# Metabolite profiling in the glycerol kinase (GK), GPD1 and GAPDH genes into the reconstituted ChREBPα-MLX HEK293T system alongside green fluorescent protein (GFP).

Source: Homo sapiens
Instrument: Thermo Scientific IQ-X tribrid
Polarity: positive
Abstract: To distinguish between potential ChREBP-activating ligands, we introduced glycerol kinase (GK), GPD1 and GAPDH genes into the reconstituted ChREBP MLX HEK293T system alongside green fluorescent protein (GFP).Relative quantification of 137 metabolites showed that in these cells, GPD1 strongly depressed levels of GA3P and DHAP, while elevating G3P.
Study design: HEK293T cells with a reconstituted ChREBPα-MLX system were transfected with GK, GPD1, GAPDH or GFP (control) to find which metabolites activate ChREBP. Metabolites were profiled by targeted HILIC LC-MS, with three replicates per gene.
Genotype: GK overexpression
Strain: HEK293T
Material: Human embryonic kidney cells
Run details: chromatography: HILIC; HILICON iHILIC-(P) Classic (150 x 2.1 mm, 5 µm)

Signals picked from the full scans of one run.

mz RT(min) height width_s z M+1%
98.071 11.14 2.4e5 6 - -
250.988 11.16 8.5e4 8 - -
162.113 11.22 5.4e5 6 - -
160.076 11.22 1.8e5 24 1 11
371.266 11.22 1.1e5 13 1 22
204.123 11.22 9.4e4 6 - -
146.118 11.22 9.3e4 6 - -
238.637 11.22 8.1e4 13 - -
144.928 11.22 6.3e4 19 - -
186.137 11.22 6.2e4 13 - -
164.128 11.22 4.6e4 16 - -
188.176 11.25 4.3e5 38 1 7
248.143 11.25 2.5e5 13 1 11
156.077 11.25 1.8e5 37 - -
137.071 11.25 8.6e4 14 - -
418.908 11.25 5.4e4 11 3 61
338.526 11.30 6.4e4 10 3 51
345.250 11.30 4.5e4 11 - -
189.168 11.38 6.3e4 8 - -
98.071 11.41 1.2e5 6 - -
144.982 11.43 5.7e5 108 1 5
199.181 11.43 5.2e5 298 1 13
233.655 11.43 4.3e5 13 2 29
268.104 11.43 3.9e5 280 - -
289.238 11.43 3.1e5 297 - -
130.086 11.43 2.9e5 11 1 7
208.170 11.43 2.6e5 297 - -
819.048 11.43 2.6e5 6 - -
88.076 11.43 2.3e5 278 - -
819.148 11.43 2.3e5 6 - -
744.681 11.43 2.0e5 6 - -
881.112 11.43 1.9e5 6 - -
250.988 11.43 1.8e5 6 - -
279.094 11.43 1.7e5 30 1 21
371.316 11.43 1.7e5 213 1 24
100.112 11.43 1.6e5 97 - -
744.773 11.43 1.6e5 8 - -
95.060 11.43 1.6e5 280 - -
158.154 11.43 1.5e5 294 - -
202.180 11.43 1.4e5 297 1 24
910.052 11.43 1.4e5 6 - -
933.001 11.43 1.4e5 6 - -
881.445 11.43 1.3e5 11 - -
744.499 11.43 1.3e5 6 - -
745.046 11.43 1.2e5 6 - -
819.250 11.43 1.2e5 6 - -
909.940 11.43 1.2e5 6 - -
744.863 11.43 1.2e5 8 - -
437.915 11.43 1.1e5 6 - -
190.158 11.43 1.1e5 6 - -
818.847 11.43 1.1e5 6 2 66
818.948 11.43 1.1e5 6 2 81
991.313 11.43 1.1e5 8 - -
117.066 11.43 1.0e5 141 - -
933.059 11.43 9.3e4 6 - -
932.943 11.43 8.7e4 6 - -
94.930 11.43 8.7e4 22 - -
933.177 11.43 8.4e4 8 - -
991.188 11.43 8.3e4 6 - -
991.376 11.43 8.3e4 8 - -
111.055 11.43 8.2e4 295 - -
96.045 11.43 7.9e4 22 - -
779.975 11.43 7.7e4 10 - -
121.966 11.43 7.7e4 158 - -
163.133 11.43 7.4e4 30 - -
421.174 11.43 7.3e4 6 - -
144.138 11.43 7.1e4 11 - -
195.123 11.43 7.0e4 163 - -
149.024 11.43 6.7e4 220 - -
744.955 11.43 6.5e4 14 - -
97.040 11.43 6.2e4 8 - -
100.039 11.43 5.9e4 21 - -
87.044 11.43 5.7e4 143 - -
466.303 11.43 5.7e4 6 - -
166.098 11.43 5.7e4 73 - -
102.066 11.43 5.2e4 297 - -
115.123 11.43 4.8e4 37 - -
97.076 11.43 4.7e4 57 - -
151.097 11.43 4.6e4 169 - -
89.071 11.43 4.6e4 145 - -
239.114 11.43 4.5e4 14 - -
346.048 11.43 4.5e4 10 - -
834.898 11.43 4.2e4 13 - -
98.060 11.43 4.2e4 127 - -
141.139 11.43 4.1e4 6 - -
744.408 11.43 4.1e4 11 - -
309.218 11.43 4.0e4 72 - -
228.233 11.43 4.0e4 80 - -
128.082 11.43 4.0e4 37 - -
110.060 11.43 4.0e4 92 - -
932.766 11.43 3.9e4 13 - -
213.168 11.43 3.8e4 6 - -
103.956 11.43 3.8e4 10 - -
152.047 11.43 3.7e4 19 - -
114.091 11.43 3.7e4 105 - -
123.964 11.43 3.7e4 132 - -
101.060 11.43 3.6e4 6 - -
158.922 11.43 3.6e4 29 - -
220.647 11.46 2.1e5 13 2 40
160.902 11.46 6.8e4 24 - -
176.876 11.46 5.1e4 24 - -
744.590 11.49 5.9e4 24 - -
991.251 11.49 4.5e4 17 - -
98.071 11.51 6.0e5 6 - -
162.113 11.51 1.3e5 6 - -
103.087 11.51 4.9e4 17 - -
881.224 11.51 4.7e4 5 - -
475.054 11.54 7.6e4 8 - -
116.073 11.54 6.2e4 17 - -
214.647 11.57 2.6e5 11 2 20
70.065 11.57 1.9e5 22 - -
244.166 11.57 5.3e4 13 - -
881.168 11.57 3.9e4 14 - -
191.139 11.59 1.3e5 12 - -
85.076 11.59 7.4e4 17 - -
258.110 11.59 3.8e4 12 - -
184.074 11.62 5.0e5 12 1 6
779.338 11.62 8.7e4 27 - -
322.095 11.62 7.2e4 8 - -
228.087 11.62 6.5e4 12 - -
212.056 11.62 5.1e4 6 - -
228.110 11.62 4.6e4 8 - -
308.092 11.64 4.8e5 12 1 11
665.129 11.64 4.8e5 6 1 26
286.056 11.64 4.3e5 8 1 13
276.072 11.64 3.4e5 8 1 12
681.103 11.64 3.0e5 6 1 26
194.085 11.64 2.5e5 16 - -
367.136 11.64 2.1e5 9 1 14
258.061 11.64 1.8e5 9 - -
86.060 11.64 1.5e5 16 - -
226.181 11.64 1.1e5 12 - -
425.141 11.64 1.1e5 6 - -
260.186 11.64 1.0e5 9 - -
715.062 11.64 1.0e5 19 - -
540.144 11.64 9.7e4 8 - -
714.478 11.64 9.1e4 32 - -
703.085 11.64 8.1e4 9 - -
719.059 11.64 7.5e4 9 1 26
80.519 11.64 7.1e4 9 - -
228.089 11.64 7.1e4 14 - -
148.061 11.64 6.8e4 9 - -
492.183 11.64 6.4e4 6 - -
80.520 11.64 6.4e4 8 - -
660.174 11.64 6.2e4 6 - -
779.247 11.64 6.0e4 17 - -
714.394 11.64 5.8e4 28 - -
240.051 11.64 5.8e4 9 - -
194.045 11.64 4.6e4 8 - -
780.066 11.64 3.6e4 16 - -
194.118 11.67 1.7e5 294 - -
571.152 11.67 1.0e5 12 1 24
571.122 11.67 9.7e4 9 1 18
587.126 11.67 9.0e4 9 1 21
555.148 11.67 8.2e4 9 - -
241.155 11.67 5.4e4 143 - -
857.572 11.67 5.1e4 28 - -
250.051 11.69 6.4e5 14 1 8
266.056 11.69 2.3e5 16 - -
343.235 11.69 2.1e5 11 1 17
190.108 11.69 1.5e5 16 1 10
250.082 11.69 1.1e5 16 - -
234.077 11.69 1.0e5 16 - -
857.472 11.69 7.0e4 27 - -
382.016 11.69 6.2e4 14 - -
857.271 11.69 5.7e4 25 - -
397.990 11.69 5.7e4 14 - -
122.081 11.69 5.3e4 16 - -
232.041 11.69 5.3e4 12 - -
400.245 11.69 4.2e4 19 - -
779.521 11.72 1.7e5 27 - -
779.885 11.72 9.3e4 14 - -
714.979 11.72 8.5e4 17 - -
857.371 11.72 6.9e4 32 - -
715.146 11.72 6.1e4 9 - -
172.121 11.72 5.1e4 14 - -
421.174 11.72 5.0e4 43 - -
277.095 11.72 4.3e4 20 - -
952.522 11.72 4.0e4 14 - -
714.645 11.75 2.3e5 21 - -
714.728 11.75 2.0e5 30 - -
779.612 11.75 1.5e5 30 - -
779.703 11.75 1.4e5 27 - -
714.812 11.77 1.7e5 30 - -
373.245 11.77 1.7e5 13 1 19
714.561 11.77 1.6e5 30 3 98
779.429 11.77 1.2e5 25 - -
187.126 11.77 1.1e5 22 - -
779.794 11.77 8.3e4 28 - -
857.673 11.77 3.9e4 24 - -
176.876 11.88 4.6e4 40 - -
213.640 11.90 5.1e5 11 2 20
144.102 11.96 3.7e5 13 1 7
72.081 11.96 1.3e5 32 - -
485.309 11.96 7.5e4 11 1 23
199.085 11.96 3.9e4 11 - -
162.113 11.98 5.4e4 14 - -
98.097 11.98 4.6e4 14 - -
188.140 12.01 2.7e5 13 1 10
428.038 12.01 6.7e4 10 - -
199.132 12.04 1.7e5 11 2 19
208.635 12.06 4.0e4 10 - -
160.902 12.12 6.6e4 38 - -
255.098 12.15 3.7e5 16 1 13
186.124 12.15 1.5e5 13 2 16
487.214 12.36 3.9e4 11 1 25
278.863 12.39 1.3e5 10 - -
274.960 12.39 7.0e4 10 - -
306.077 12.39 6.5e4 6 - -
262.889 12.39 6.4e4 10 - -
300.845 12.39 5.2e4 8 - -
316.819 12.39 4.8e4 10 - -
123.594 12.39 4.5e4 11 - -
247.179 12.41 4.4e4 11 - -
246.167 12.41 4.0e4 13 - -
162.113 12.44 8.3e4 6 - -
432.257 12.52 5.1e4 11 - -
216.632 12.55 5.3e5 11 2 16
131.090 12.60 6.7e5 14 1 3
129.102 12.60 6.3e5 14 1 6
99.092 12.60 5.2e5 14 1 6
185.069 12.60 3.8e5 14 1 6
207.051 12.60 9.4e4 14 - -
223.025 12.60 6.7e4 14 - -
82.065 12.60 6.5e4 14 - -
112.076 12.60 4.2e4 16 - -
315.188 12.60 4.0e4 12 - -
147.120 12.62 2.3e5 11 - -
100.076 12.62 1.7e5 19 - -
85.065 12.62 1.4e5 14 - -
169.095 12.62 8.4e4 11 - -
147.122 12.62 7.9e4 14 - -
147.104 12.62 7.8e4 14 - -
130.081 12.62 6.2e4 14 - -
174.124 12.62 6.0e4 14 - -
84.084 12.62 4.7e4 14 - -
147.124 12.62 4.5e4 9 - -
200.637 12.62 4.4e4 14 - -
104.107 12.65 2.5e5 25 1 5
147.106 12.65 1.7e5 14 - -
117.102 12.65 1.1e5 22 - -
101.107 12.65 7.5e4 14 - -
228.089 12.65 7.2e4 20 - -
228.086 12.65 6.6e4 20 - -
191.077 12.65 5.7e4 14 - -
250.051 12.68 5.5e5 19 1 9
194.085 12.68 4.9e5 20 1 7
266.056 12.68 2.4e5 20 1 11
148.110 12.68 2.2e5 12 1 7
188.140 12.68 2.1e5 13 1 10
546.300 12.68 1.0e5 8 1 28
234.077 12.68 9.8e4 17 - -
250.082 12.68 9.7e4 20 - -
157.170 12.68 8.3e4 75 - -
340.191 12.68 7.5e4 17 - -
120.102 12.68 6.3e4 148 - -
132.091 12.68 5.3e4 12 - -
245.143 12.68 4.8e4 9 - -
229.097 12.68 4.6e4 17 - -
207.092 12.68 4.0e4 17 - -
189.082 12.68 3.8e4 9 - -
111.092 12.68 3.8e4 215 - -
366.194 12.73 1.1e5 11 2 46
330.675 12.75 8.9e4 11 2 32
302.165 12.78 5.7e4 13 2 26
337.900 12.81 1.9e5 8 - -
112.087 12.83 1.4e5 14 - -
175.110 12.91 1.3e5 8 - -
175.106 12.94 6.4e4 14 - -
402.212 12.97 1.0e5 11 1 14
158.093 12.97 1.0e5 16 1 11
197.101 12.97 7.8e4 13 - -
146.093 12.97 5.0e4 14 - -
349.231 12.97 4.8e4 11 - -
112.087 12.99 4.4e5 14 1 5
176.116 12.99 2.3e5 16 1 6
386.208 12.99 1.9e5 14 1 18
70.065 12.99 1.7e5 16 - -
145.109 12.99 1.6e5 13 - -
213.075 12.99 1.4e5 13 1 7
129.114 12.99 1.0e5 13 - -
175.126 12.99 9.8e4 11 - -
174.088 12.99 7.6e4 13 1 11
173.104 12.99 5.3e4 14 - -
175.131 12.99 5.3e4 17 - -
157.109 12.99 4.9e4 16 - -
175.128 13.02 1.2e5 19 - -
235.057 13.02 3.8e4 14 - -
230.635 13.10 3.8e4 13 - -
144.113 13.28 6.4e4 13 - -
252.164 13.37 4.1e5 11 2 23
417.866 13.45 3.8e4 8 - -
162.113 13.55 5.1e4 11 - -
74.097 13.77 5.8e5 103 - -
104.082 13.96 4.9e4 34 - -
188.176 14.04 1.5e5 57 1 10
162.113 14.04 5.4e4 7 - -
144.102 14.04 3.9e4 57 - -
132.077 14.12 4.5e5 6 - -
74.097 14.37 6.0e5 29 - -
176.876 14.53 8.5e4 92 - -
94.930 14.53 7.1e4 122 - -
355.155 14.53 4.1e4 41 1 20
160.902 14.64 1.6e5 62 - -
200.894 14.66 5.0e4 13 - -
266.866 14.66 4.7e4 10 - -
128.946 14.77 6.8e4 20 - -
140.972 14.77 6.3e4 11 - -
234.077 14.82 1.2e5 19 - -
250.082 14.82 8.9e4 20 - -
128.948 14.85 1.9e5 9 - -
226.905 14.85 6.6e4 15 - -
292.877 14.85 6.1e4 12 - -
212.033 14.85 4.9e4 12 - -
156.985 14.85 4.3e4 18 - -
332.870 14.85 4.2e4 15 - -
954.686 14.88 1.6e5 15 - -
932.704 14.88 1.4e5 14 - -
990.759 14.88 1.1e5 12 - -
168.938 14.88 1.1e5 17 - -
968.777 14.88 9.7e4 12 - -
870.705 14.88 6.1e4 15 - -
488.844 14.88 5.6e4 17 - -
976.668 14.88 5.5e4 12 - -
937.777 14.88 5.0e4 11 - -
979.768 14.88 4.7e4 9 - -
354.896 14.90 3.8e5 17 - -
128.958 14.90 2.6e5 24 - -
128.948 14.90 2.2e5 15 - -
822.794 14.90 1.7e5 14 - -
250.949 14.90 1.5e5 18 - -
168.953 14.90 1.0e5 18 - -
760.794 14.90 8.5e4 14 - -
234.929 14.90 8.3e4 20 - -
844.777 14.90 7.7e4 12 - -
274.925 14.90 7.4e4 15 - -
864.786 14.90 6.6e4 12 - -
769.813 14.90 6.0e4 11 - -
853.794 14.90 5.3e4 12 - -
959.759 14.90 5.1e4 11 - -
142.967 14.90 4.6e4 20 - -
780.803 14.90 4.6e4 12 - -
718.803 14.90 4.4e4 12 - -
886.768 14.90 4.3e4 11 - -
297.922 14.90 4.2e4 18 - -
656.803 14.90 4.2e4 11 - -
813.777 14.90 4.0e4 12 - -
802.785 14.90 4.0e4 12 - -
694.848 14.90 4.0e4 17 - -
866.762 14.90 3.9e4 9 - -
897.759 14.90 3.6e4 11 - -
699.798 14.90 3.6e4 15 1 47
528.850 14.90 3.6e4 12 - -
782.776 14.93 2.6e5 14 1 11
128.961 14.93 1.2e5 20 - -
234.936 14.93 5.3e4 18 - -
168.957 14.93 5.1e4 18 - -
696.821 14.93 4.9e4 11 - -
86.909 14.93 4.4e4 12 - -
667.794 14.93 4.3e4 11 - -
665.821 14.93 3.9e4 11 - -
707.813 14.93 3.8e4 11 - -
614.812 14.95 4.6e5 15 1 8
570.848 14.95 4.3e5 15 1 8
508.847 14.95 4.3e5 15 1 6
720.776 14.95 3.6e5 14 1 10
676.812 14.95 3.5e5 15 1 10
804.758 14.95 3.1e5 14 1 10
764.740 14.95 2.9e5 15 1 9
420.868 14.95 2.2e5 17 - -
826.740 14.95 2.2e5 14 1 10
906.777 14.95 2.1e5 14 1 16
742.758 14.95 2.0e5 14 1 9
698.767 14.95 1.9e5 15 - -
632.848 14.95 1.9e5 15 1 9
548.866 14.95 1.8e5 17 1 7
78.956 14.95 1.6e5 17 - -
884.795 14.95 1.5e5 14 - -
316.921 14.95 1.3e5 18 - -
928.759 14.95 1.3e5 14 1 14
738.812 14.95 1.3e5 12 - -
800.813 14.95 1.2e5 12 - -
910.723 14.95 1.1e5 14 - -
84.911 14.95 1.1e5 14 - -
848.722 14.95 1.1e5 12 - -
950.741 14.95 1.0e5 14 - -
102.974 14.95 9.5e4 15 - -
356.914 14.95 8.6e4 17 - -
833.785 14.95 6.1e4 9 - -
875.776 14.95 5.8e4 12 - -
811.804 14.95 5.6e4 12 - -
917.767 14.95 5.5e4 11 - -
948.767 14.95 5.4e4 11 - -
895.786 14.95 5.0e4 11 - -
791.794 14.95 4.6e4 11 - -
970.751 14.95 4.4e4 9 - -
530.829 14.98 6.1e5 15 1 6
486.865 14.98 4.8e5 15 1 7
252.929 14.98 4.8e5 18 - -
592.830 14.98 4.0e5 15 1 7
